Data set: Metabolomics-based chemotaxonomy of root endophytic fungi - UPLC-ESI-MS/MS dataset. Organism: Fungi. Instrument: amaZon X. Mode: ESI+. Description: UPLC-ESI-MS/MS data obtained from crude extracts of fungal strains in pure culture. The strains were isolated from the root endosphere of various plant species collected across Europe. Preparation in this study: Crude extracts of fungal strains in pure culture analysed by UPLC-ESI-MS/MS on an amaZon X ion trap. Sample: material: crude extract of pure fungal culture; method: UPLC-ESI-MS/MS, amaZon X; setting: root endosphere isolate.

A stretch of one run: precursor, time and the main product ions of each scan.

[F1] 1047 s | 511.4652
256.294,36;
283.238,100;
327.028,19;
358.929,18;
390.092,33;
399.209,18;
401.273,26;
442.796,23;
443.838,18;
448.370,22;
451.204,25;
454.027,20;
465.364,28;
465.835,22;
467.167,18;
470.834,20;
492.199,24;
493.400,42

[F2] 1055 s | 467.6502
188.976,37;
198.979,35;
239.076,33;
283.140,56;
327.163,67;
328.161,34;
333.078,35;
335.101,89;
337.175,100;
339.234,41;
355.082,32;
374.790,39;
418.251,40;
426.285,35;
431.756,45;
433.247,57;
445.239,42;
451.233,37

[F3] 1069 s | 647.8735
235.028,8;
291.062,14;
329.138,15;
330.180,5;
347.112,17;
385.215,28;
386.191,9;
423.202,4;
441.269,100;
442.299,22;
535.327,7;
591.310,40;
592.311,17;
593.306,5

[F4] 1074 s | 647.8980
235.029,17;
273.093,4;
291.119,15;
292.095,5;
329.120,14;
347.120,19;
385.205,40;
386.158,8;
403.197,6;
441.288,100;
442.256,24;
535.241,6;
591.336,54;
592.300,19

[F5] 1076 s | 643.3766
265.084,32;
347.241,34;
359.116,45;
537.166,36;
543.369,38;
552.022,33;
577.584,31;
598.127,45;
599.207,100;
601.308,51;
606.491,42;
612.273,71;
624.180,32;
624.709,34;
630.461,38;
633.209,38;
633.825,43;
641.421,32

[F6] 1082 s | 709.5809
571.112,4;
607.361,6;
650.367,4;
653.228,17;
654.283,10;
663.344,21;
664.374,15;
692.660,8;
693.301,100;
694.264,29;
695.258,40

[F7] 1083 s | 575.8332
177.056,51;
179.023,50;
263.276,100;
319.222,100;
336.984,83;
446.116,73;
476.418,52;
503.616,71;
507.522,77;
511.753,76;
513.557,91;
519.178,54;
545.682,81;
548.151,59;
552.584,54;
554.665,88;
556.892,59;
563.335,73

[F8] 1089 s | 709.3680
447.106,9;
487.143,15;
489.081,13;
571.164,9;
597.176,9;
607.298,11;
649.552,9;
653.221,39;
654.378,12;
658.803,10;
663.417,25;
664.090,10;
664.321,15;
664.514,9;
666.375,12;
693.364,100;
694.279,46;
695.279,49

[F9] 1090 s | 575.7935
221.271,34;
227.254,55;
311.068,33;
319.230,76;
338.961,72;
419.178,47;
425.084,65;
455.171,51;
468.774,32;
520.399,58;
533.990,32;
535.594,100;
554.397,89;
555.961,48;
556.467,54;
558.772,37;
559.554,90;
567.742,42

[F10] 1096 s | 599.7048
251.124,26;
303.336,36;
321.261,40;
384.285,58;
430.803,28;
432.334,28;
439.022,25;
441.276,29;
530.990,29;
534.332,30;
555.265,79;
556.211,68;
557.147,37;
574.397,34;
576.586,25;
580.547,100;
581.614,55;
581.993,29

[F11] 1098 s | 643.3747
193.053,23;
431.871,26;
467.147,26;
511.183,63;
512.119,24;
541.834,28;
550.866,27;
552.000,28;
565.147,23;
576.116,29;
581.073,76;
595.010,83;
597.667,35;
599.323,100;
610.503,28;
619.186,33;
624.489,34;
625.041,23

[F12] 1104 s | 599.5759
273.178,26;
335.241,42;
449.131,37;
452.807,24;
503.928,25;
511.278,24;
526.366,35;
538.148,36;
551.430,49;
554.266,35;
555.363,99;
560.647,27;
576.085,31;
580.486,100;
581.359,55;
582.559,37;
589.178,61;
591.459,25

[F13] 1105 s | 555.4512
233.866,26;
361.772,34;
362.787,26;
423.159,25;
455.125,83;
456.211,44;
467.072,26;
472.340,23;
482.398,24;
496.137,47;
505.961,20;
506.927,24;
510.008,29;
510.618,22;
511.210,100;
514.897,21;
526.836,25;
536.365,21

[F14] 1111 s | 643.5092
476.397,36;
507.928,28;
510.178,46;
518.659,60;
537.210,34;
542.698,92;
544.678,28;
550.868,56;
581.305,39;
584.429,38;
595.460,78;
597.462,58;
598.325,43;
599.128,83;
605.086,33;
619.712,32;
624.175,66;
625.183,100

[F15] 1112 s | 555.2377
283.272,39;
362.824,49;
425.992,36;
455.206,100;
458.210,44;
475.895,70;
480.179,41;
493.390,66;
495.391,37;
496.165,75;
501.488,42;
509.705,46;
510.774,37;
511.106,36;
512.366,33;
522.895,43;
530.399,36;
537.958,32

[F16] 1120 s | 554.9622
361.862,29;
362.829,42;
363.834,32;
392.928,36;
433.022,37;
455.280,98;
456.057,32;
467.147,28;
491.758,64;
494.199,28;
494.941,100;
508.752,31;
511.263,76;
518.988,30;
525.273,29;
526.209,67;
528.027,31;
534.873,47

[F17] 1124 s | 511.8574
336.084,63;
338.130,64;
434.709,59;
437.083,53;
453.066,100;
454.110,56;
476.507,56;
483.866,47;
486.861,86;
490.991,83;
492.402,67;
493.371,60;
494.686,51;
495.842,91;
496.964,52;
497.287,51;
501.662,58;
510.264,79

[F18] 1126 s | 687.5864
439.241,41;
478.272,26;
511.334,36;
551.027,57;
556.492,42;
557.397,31;
594.917,32;
595.901,84;
601.084,36;
618.882,35;
626.178,29;
629.619,78;
640.102,50;
643.245,100;
667.806,36;
668.210,27;
678.648,64;
684.741,53

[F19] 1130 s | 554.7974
244.928,47;
331.085,67;
431.169,55;
438.991,37;
455.234,100;
489.340,47;
493.545,40;
495.025,94;
496.415,51;
511.125,84;
521.237,55;
524.688,45;
532.158,54;
535.898,63;
536.255,76;
537.772,42;
538.231,46;
553.058,43

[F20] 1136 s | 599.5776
287.116,50;
303.085,47;
361.175,38;
361.866,40;
411.681,49;
448.772,51;
452.866,46;
524.116,47;
537.247,41;
555.335,62;
556.216,64;
562.698,92;
570.522,44;
574.803,53;
576.711,100;
581.265,41;
582.055,43;
597.056,88

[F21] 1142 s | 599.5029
299.928,68;
332.084,45;
461.803,58;
535.023,41;
537.086,97;
540.001,69;
541.803,64;
547.178,90;
552.745,82;
552.996,100;
554.998,97;
555.188,88;
556.948,68;
557.238,62;
563.053,74;
572.866,54;
581.682,42;
597.578,52

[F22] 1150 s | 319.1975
181.147,5;
189.022,5;
205.085,9;
217.007,11;
227.116,6;
230.968,21;
245.003,5;
257.009,16;
265.042,4;
266.981,12;
268.100,6;
283.040,100;
284.104,16;
299.094,5;
300.294,4;
301.080,78;
301.890,4;
302.225,8

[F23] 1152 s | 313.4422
109.111,91;
123.133,100;
152.160,29;
153.115,9;
176.022,19;
179.147,53;
212.084,16;
224.053,32;
239.030,19;
257.216,89;
258.187,22;
265.991,43;
278.225,29;
287.709,28;
294.939,25;
295.276,18;
295.959,26;
309.834,9

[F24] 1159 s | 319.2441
172.150,4;
187.037,5;
215.011,8;
217.095,7;
217.899,5;
230.997,26;
231.979,18;
250.928,4;
258.144,5;
266.078,7;
267.011,23;
272.710,7;
283.068,77;
284.088,18;
300.190,6;
301.081,100;
301.742,6;
302.172,14

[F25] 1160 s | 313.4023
103.074,5;
109.114,16;
111.147,20;
121.083,6;
123.022,11;
137.137,37;
157.069,24;
178.116,14;
202.115,10;
205.019,5;
219.802,9;
228.209,9;
239.115,29;
257.173,100;
258.146,6;
264.084,5;
271.115,14;
295.209,10
